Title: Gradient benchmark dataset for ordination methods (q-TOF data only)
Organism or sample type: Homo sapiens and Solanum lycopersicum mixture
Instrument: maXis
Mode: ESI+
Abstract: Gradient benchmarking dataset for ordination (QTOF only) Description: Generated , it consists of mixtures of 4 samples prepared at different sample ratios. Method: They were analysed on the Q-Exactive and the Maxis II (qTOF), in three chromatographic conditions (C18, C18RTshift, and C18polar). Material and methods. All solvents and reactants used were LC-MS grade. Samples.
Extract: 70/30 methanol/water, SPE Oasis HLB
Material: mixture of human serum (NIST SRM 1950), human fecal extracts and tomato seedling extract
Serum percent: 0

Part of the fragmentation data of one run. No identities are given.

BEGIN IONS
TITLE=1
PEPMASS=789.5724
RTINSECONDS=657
184.0756 500
285.2577 143
303.2691 682
321.2778 158
375.1964 233
395.2081 178
403.2821 692
404.2857 999
405.2900 916
406.2915 343
409.2616 189
437.2200 532
438.2256 190
439.2192 241
END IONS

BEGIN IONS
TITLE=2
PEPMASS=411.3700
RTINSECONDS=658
95.0862 512
107.0870 441
109.1018 802
119.0876 437
121.1025 524
133.1022 716
135.1185 579
147.1192 516
149.1343 465
161.1339 859
175.1490 838
187.1497 478
189.1660 706
203.1803 999
END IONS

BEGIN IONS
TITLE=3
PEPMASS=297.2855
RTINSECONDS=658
91.0557 214
93.0718 695
95.0868 333
97.0670 216
97.1025 215
107.0866 975
109.1023 511
111.0806 268
121.1022 999
135.1178 617
149.1340 520
163.1486 269
247.2430 290
265.2521 171
END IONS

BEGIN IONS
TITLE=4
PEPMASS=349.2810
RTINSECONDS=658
109.0674 45
123.0832 117
179.1448 999
180.1475 133
END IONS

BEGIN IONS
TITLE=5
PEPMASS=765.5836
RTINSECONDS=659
403.2830 999
404.2845 293
405.2925 57
END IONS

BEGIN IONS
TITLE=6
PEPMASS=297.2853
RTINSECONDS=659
93.0711 717
95.0868 618
97.0661 474
97.1013 255
107.0867 941
109.1024 416
111.0822 378
121.1026 999
135.1183 973
149.1331 454
163.1490 208
177.1647 208
247.2418 275
265.2537 197
END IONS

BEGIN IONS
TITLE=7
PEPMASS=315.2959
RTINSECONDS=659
93.0704 488
95.0871 413
97.0649 204
107.0866 580
109.1022 354
111.0817 241
121.1028 666
135.1179 999
149.1351 477
153.1280 181
163.1497 274
177.1659 317
247.2431 529
265.2525 227
END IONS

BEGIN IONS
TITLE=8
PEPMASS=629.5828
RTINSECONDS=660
111.1179 57
121.1026 88
135.1182 159
139.1126 56
149.1339 144
163.1498 119
177.1652 92
191.1805 79
247.2434 821
248.2465 153
265.2538 875
266.2574 174
297.2798 999
298.2827 207
END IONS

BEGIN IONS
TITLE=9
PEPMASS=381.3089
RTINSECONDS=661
93.0711 409
95.0853 502
105.0712 371
107.0854 363
109.1028 469
113.0617 359
119.0871 351
121.1022 999
131.0865 539
135.1181 477
145.1026 727
149.1348 409
159.1185 523
285.2583 596
END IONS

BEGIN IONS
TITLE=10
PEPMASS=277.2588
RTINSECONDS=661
76.9400 40
77.0410 43
91.0567 109
95.0501 999
96.0509 77
97.1056 40
105.0725 51
107.0810 52
135.1187 45
219.0620 68
END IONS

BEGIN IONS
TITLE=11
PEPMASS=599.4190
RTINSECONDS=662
187.0279 190
201.0424 143
283.0485 153
303.2688 442
321.2791 999
322.2834 210
335.1885 147
349.2038 147
374.2032 159
375.1989 306
395.2090 154
437.2191 487
438.2245 211
439.2162 244
END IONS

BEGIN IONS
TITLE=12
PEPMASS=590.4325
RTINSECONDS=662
189.1223 119
210.1290 999
219.1353 458
321.2798 449
335.2283 136
359.2259 737
360.2291 183
377.2359 762
378.2390 145
400.2727 343
400.7762 195
401.2346 379
402.2403 183
419.2448 229
END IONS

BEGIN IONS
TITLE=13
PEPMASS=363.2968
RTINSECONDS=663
95.0865 368
105.0701 535
117.0716 421
119.0856 334
121.1015 999
131.0866 646
133.1037 567
135.1178 614
145.1023 952
147.1178 402
159.1188 669
173.1348 343
247.2430 663
285.2589 913
END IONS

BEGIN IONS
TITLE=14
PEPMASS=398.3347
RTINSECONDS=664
91.0550 215
95.0867 507
98.9756 258
107.0861 239
109.1029 252
119.0874 227
121.1020 210
133.1023 221
135.1186 292
303.2700 275
321.2803 999
335.2259 311
359.2256 751
377.2383 789
END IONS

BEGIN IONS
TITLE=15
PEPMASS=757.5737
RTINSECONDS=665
184.0749 999
185.0787 54
377.2667 245
378.2697 51
403.2820 992
404.2849 270
END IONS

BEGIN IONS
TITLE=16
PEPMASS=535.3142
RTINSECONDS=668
109.1025 451
131.0825 562
165.0619 437
175.0683 378
247.1668 533
257.0805 393
311.2152 999
312.2252 849
325.2133 480
377.2672 393
478.3380 403
517.4143 645
533.3759 698
533.4370 393
END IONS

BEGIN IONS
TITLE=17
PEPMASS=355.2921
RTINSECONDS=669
95.0508 615
96.0545 62
113.0605 999
114.0637 102
133.1042 47
277.2539 496
278.2559 78
295.2635 183
296.2682 73
END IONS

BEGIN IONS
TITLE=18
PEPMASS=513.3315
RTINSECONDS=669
121.1029 71
133.1073 61
182.0630 75
189.0957 53
197.0838 999
220.0949 55
223.0988 69
231.1738 55
237.1098 83
256.2631 333
263.1203 58
283.2643 244
284.2647 56
377.2637 55
END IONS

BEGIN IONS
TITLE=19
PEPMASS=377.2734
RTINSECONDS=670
93.0719 15
95.0518 61
113.0608 253
114.0646 25
120.9814 12
125.0221 74
277.2552 17
295.2649 88
296.2708 14
339.2209 12
351.2101 18
352.2223 20
369.2372 20
377.2694 999
END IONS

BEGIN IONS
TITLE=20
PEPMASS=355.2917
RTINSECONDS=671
95.0500 448
113.0608 999
114.0640 61
277.2544 271
278.2562 46
295.2628 130
END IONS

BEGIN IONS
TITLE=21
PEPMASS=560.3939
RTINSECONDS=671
95.0502 89
113.0613 165
173.0125 119
183.0333 128
187.0278 97
197.0490 200
201.0436 90
209.0848 147
211.0789 65
277.2533 999
278.2570 201
295.2643 243
309.1734 82
411.2047 92
END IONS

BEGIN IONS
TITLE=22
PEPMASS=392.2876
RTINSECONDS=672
95.0867 45
108.0462 163
110.0612 69
136.0404 999
137.0436 71
154.0507 99
164.0363 40
348.2913 47
374.2677 150
END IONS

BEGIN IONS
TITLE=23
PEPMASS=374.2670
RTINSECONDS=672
95.0517 422
98.9755 450
113.0602 999
116.9878 301
125.0195 270
131.0865 238
177.0075 275
219.0188 307
277.2544 387
295.2661 421
333.2072 252
351.2198 721
369.2322 804
370.2372 205
END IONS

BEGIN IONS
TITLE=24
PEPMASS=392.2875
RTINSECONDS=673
108.0453 167
110.0610 101
136.0404 999
137.0436 72
154.0515 103
348.2905 58
374.2694 169
END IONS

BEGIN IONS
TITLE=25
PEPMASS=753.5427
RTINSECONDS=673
377.2672 999
378.2696 222
399.2515 645
400.2553 171
403.2838 47
END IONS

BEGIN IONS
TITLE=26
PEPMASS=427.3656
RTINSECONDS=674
109.1035 225
133.1017 300
145.1026 251
147.1175 488
159.1174 394
161.1329 337
175.1502 485
177.1653 452
187.1504 444
189.1639 511
201.1655 999
203.1792 440
215.1806 659
409.3438 385
END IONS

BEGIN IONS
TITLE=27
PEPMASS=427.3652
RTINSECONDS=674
119.0852 260
133.1024 275
135.1175 247
147.1180 349
159.1186 265
161.1341 317
173.1339 273
175.1494 465
177.1654 252
187.1495 311
189.1659 467
201.1653 999
215.1813 523
409.3479 315
END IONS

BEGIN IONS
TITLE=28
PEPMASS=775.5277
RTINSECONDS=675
395.2770 91
396.2785 45
399.2509 999
400.2550 196
403.2812 239
END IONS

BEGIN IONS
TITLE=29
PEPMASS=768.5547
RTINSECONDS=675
136.0391 87
184.0733 48
374.2722 41
392.2798 999
393.2845 239
394.2858 50
395.2775 245
399.2488 183
400.2549 45
END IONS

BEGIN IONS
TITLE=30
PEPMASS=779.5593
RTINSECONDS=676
184.0761 61
399.2513 590
400.2534 199
403.2823 999
404.2843 254
405.2941 80
END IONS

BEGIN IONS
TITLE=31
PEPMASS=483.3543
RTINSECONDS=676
85.0265 100
121.1051 157
131.9841 99
143.1056 99
177.1649 138
195.0704 108
197.0794 133
233.1888 100
251.1125 164
301.1829 102
335.2628 186
465.3399 999
466.3375 231
481.3639 404
END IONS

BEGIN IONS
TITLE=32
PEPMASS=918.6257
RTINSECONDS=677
227.1443 45
319.2422 86
337.2523 226
338.2543 41
357.2803 50
490.2951 999
491.2998 343
492.3052 62
508.3027 128
509.3064 40
526.3135 71
END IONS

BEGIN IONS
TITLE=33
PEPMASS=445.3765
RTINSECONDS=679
137.0970 62
149.0979 332
163.1113 67
165.0924 999
166.0976 115
175.1129 73
177.0930 176
189.0913 67
191.1080 180
203.1101 136
205.1235 260
217.1235 61
231.1402 126
427.3572 61
END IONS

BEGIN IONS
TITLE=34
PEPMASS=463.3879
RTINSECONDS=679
149.0974 134
163.1126 82
165.0926 999
166.0958 104
175.1132 53
177.0928 130
191.1078 166
203.1083 124
203.1446 52
205.1230 278
217.1243 52
219.1395 97
231.1398 91
427.3581 127
END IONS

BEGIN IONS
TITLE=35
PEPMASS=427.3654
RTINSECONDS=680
137.0977 66
149.0976 133
163.1125 88
165.0926 999
166.0960 112
175.1133 47
177.0926 150
189.0925 49
191.1076 164
203.1080 113
205.1237 190
219.1388 58
END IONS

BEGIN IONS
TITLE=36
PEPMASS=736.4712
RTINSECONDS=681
162.0239 292
165.0925 693
166.0973 76
179.0502 775
180.0540 52
184.0748 43
233.0602 311
245.0615 56
308.0925 999
309.0934 146
310.0887 53
428.3615 42
END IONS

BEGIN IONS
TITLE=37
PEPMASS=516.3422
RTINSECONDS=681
132.0456 92
134.0607 327
160.0403 512
178.0519 999
179.0542 98
196.0625 137
238.0723 426
239.0765 51
END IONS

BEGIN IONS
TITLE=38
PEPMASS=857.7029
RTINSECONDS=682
126.0238 49
283.0182 146
395.3095 209
396.3239 54
466.2965 163
467.2937 48
485.2416 43
485.2802 45
485.3606 999
486.3676 259
487.3617 70
END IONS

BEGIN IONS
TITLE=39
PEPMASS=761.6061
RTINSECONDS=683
184.0748 999
185.0774 72
381.2972 213
382.3011 65
403.2829 534
404.2850 129
END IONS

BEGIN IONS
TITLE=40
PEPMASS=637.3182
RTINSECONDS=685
147.1196 87
239.0498 68
337.0251 513
338.0286 44
393.0863 456
394.0883 95
469.1190 100
525.1791 387
526.1844 135
581.2422 999
582.2462 307
583.2499 58
END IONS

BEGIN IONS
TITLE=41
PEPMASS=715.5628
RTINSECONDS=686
177.0558 87
335.2562 999
336.2596 193
403.2809 276
404.2837 60
END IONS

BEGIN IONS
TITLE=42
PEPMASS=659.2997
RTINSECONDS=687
163.1189 274
219.0519 210
219.1477 222
238.1170 201
244.2121 300
279.1876 197
279.2342 194
316.2379 258
336.2587 242
337.2848 247
339.2834 999
340.2467 222
340.3020 220
622.0355 233
END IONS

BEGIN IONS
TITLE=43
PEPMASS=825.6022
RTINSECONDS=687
125.0225 334
175.1497 64
339.1149 66
385.2707 561
386.2783 102
399.3201 180
403.2841 999
404.2856 251
405.3409 64
426.2935 140
445.2447 102
445.2956 916
446.2873 157
566.5520 142
END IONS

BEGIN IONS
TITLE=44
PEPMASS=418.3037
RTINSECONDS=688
108.0441 133
136.0402 999
152.0352 280
154.0512 225
180.0310 102
204.0690 105
218.0832 93
222.0796 97
232.0979 161
250.1098 121
260.1299 119
264.1247 104
278.1422 103
400.2855 129
END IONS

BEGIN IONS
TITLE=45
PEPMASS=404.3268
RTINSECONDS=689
95.0493 45
103.0545 63
107.0873 40
120.0819 999
121.0668 56
121.0841 73
131.0489 63
166.0860 244
321.2831 44
END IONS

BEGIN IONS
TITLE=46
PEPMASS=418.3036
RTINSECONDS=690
108.0461 147
110.0613 79
136.0405 999
152.0355 345
154.0513 198
204.0675 100
218.0827 129
222.0763 86
232.0992 125
236.0939 81
246.1145 77
250.1087 114
260.1312 71
400.2854 94
END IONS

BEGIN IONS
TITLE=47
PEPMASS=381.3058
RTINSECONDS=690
95.0508 359
95.0833 65
97.0688 65
107.0486 120
109.1020 90
113.0603 999
114.0636 146
116.9873 65
119.0853 92
121.0599 70
137.0966 75
145.1035 89
303.2743 145
321.2809 125
END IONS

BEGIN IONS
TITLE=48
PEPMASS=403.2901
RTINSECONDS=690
109.1057 100
113.0611 276
117.9613 81
120.0814 999
125.0203 197
133.9747 92
148.9685 86
149.0622 143
166.0873 182
187.1477 77
243.9481 134
246.9305 76
321.2796 198
322.2851 103
END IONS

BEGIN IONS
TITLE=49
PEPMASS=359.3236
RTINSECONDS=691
81.0710 146
93.0716 55
95.0867 999
96.0908 141
97.1025 122
109.1019 810
110.1072 65
123.1181 295
137.1335 54
281.2827 74
END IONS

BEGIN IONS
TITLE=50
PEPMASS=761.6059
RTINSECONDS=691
184.0746 173
381.2973 78
403.2819 999
404.2853 264
END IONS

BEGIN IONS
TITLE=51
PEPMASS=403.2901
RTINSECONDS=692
95.0458 106
109.1005 94
113.0601 999
114.0638 81
115.9659 141
116.9774 88
117.9594 79
125.0223 420
137.0621 288
145.1032 88
177.0927 196
225.1863 93
239.2008 140
355.2132 70
END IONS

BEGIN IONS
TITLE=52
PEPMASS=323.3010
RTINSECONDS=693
77.0453 52
95.0500 273
95.0871 110
109.1013 98
113.0608 999
114.0653 100
119.0877 65
121.0619 63
121.1053 68
133.1027 48
136.1171 50
149.0911 42
239.2019 80
240.2101 51
END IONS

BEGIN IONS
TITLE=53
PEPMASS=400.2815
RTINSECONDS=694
109.0656 45
137.0608 999
138.0654 78
163.0762 121
177.0921 356
191.1086 114
END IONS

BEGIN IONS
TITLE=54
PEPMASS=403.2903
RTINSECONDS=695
109.0660 59
137.0610 999
138.0646 130
151.0774 41
163.0769 142
177.0919 340
178.0947 45
191.1089 130
END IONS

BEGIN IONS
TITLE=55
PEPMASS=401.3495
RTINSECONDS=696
109.0663 54
137.0610 999
138.0646 79
163.0767 122
177.0922 333
191.1079 117
END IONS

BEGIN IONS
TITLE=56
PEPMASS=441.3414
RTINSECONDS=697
158.0357 999
159.0396 88
160.0494 148
165.0964 51
176.0428 62
199.0730 143
305.2828 491
306.2852 161
END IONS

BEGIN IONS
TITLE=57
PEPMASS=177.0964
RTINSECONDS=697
91.0546 339
115.0549 147
116.0639 140
121.0670 999
122.0683 192
131.0866 109
134.0752 117
137.0599 258
144.0640 185
147.0458 689
148.0497 126
149.0972 165
161.0639 208
162.0690 556
END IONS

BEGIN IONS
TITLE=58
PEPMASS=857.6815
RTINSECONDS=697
440.3258 632
441.3332 999
442.3366 198
598.4268 64
END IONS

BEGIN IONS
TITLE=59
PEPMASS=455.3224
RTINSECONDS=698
173.0224 999
174.0273 79
437.2983 54
END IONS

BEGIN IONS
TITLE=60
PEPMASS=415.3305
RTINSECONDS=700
108.0481 160
136.0403 999
152.0367 397
154.0518 157
157.1032 171
159.1177 160
187.1224 187
218.0824 238
222.0759 143
232.0959 137
253.1966 311
264.1237 159
271.2075 436
413.3155 286
END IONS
